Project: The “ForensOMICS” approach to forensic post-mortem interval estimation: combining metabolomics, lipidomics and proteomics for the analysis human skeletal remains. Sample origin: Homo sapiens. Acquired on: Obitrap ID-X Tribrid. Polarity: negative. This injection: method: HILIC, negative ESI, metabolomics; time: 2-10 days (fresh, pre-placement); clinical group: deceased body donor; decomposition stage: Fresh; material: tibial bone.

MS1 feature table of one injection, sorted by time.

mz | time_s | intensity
822.611 | 433 | 5.8e4
439.352 | 433 | 5.5e4
757.560 | 433 | 4.3e4
490.397 | 434 | 1.2e5
723.566 | 434 | 1.0e5
857.646 | 434 | 8.8e4
1029.682 | 434 | 1.1e5
1035.766 | 434 | 4.8e4
753.585 | 435 | 7.2e4
767.528 | 435 | 5.8e4
783.595 | 435 | 4.9e4
790.588 | 435 | 9.6e4
862.606 | 435 | 8.4e4
491.400 | 435 | 6.0e4
636.479 | 436 | 1.6e5
875.619 | 436 | 1.4e5
607.503 | 436 | 1.4e5
781.544 | 436 | 6.4e4
1139.898 | 436 | 5.2e4
662.502 | 436 | 4.0e4
713.482 | 437 | 7.0e4
958.726 | 437 | 7.0e4
772.375 | 437 | 6.3e4
758.574 | 437 | 5.0e4
943.607 | 437 | 4.4e4
901.676 | 437 | 4.1e4
666.490 | 437 | 8.1e4
552.497 | 437 | 7.6e4
967.679 | 437 | 4.6e4
838.605 | 437 | 4.2e4
864.622 | 437 | 4.2e4
615.493 | 438 | 1.6e5
1017.752 | 438 | 5.8e4
712.480 | 438 | 1.2e5
741.550 | 438 | 1.1e5
483.326 | 438 | 5.6e4
671.501 | 438 | 4.9e4
865.586 | 438 | 4.5e4
477.342 | 438 | 4.5e4
901.636 | 439 | 1.2e5
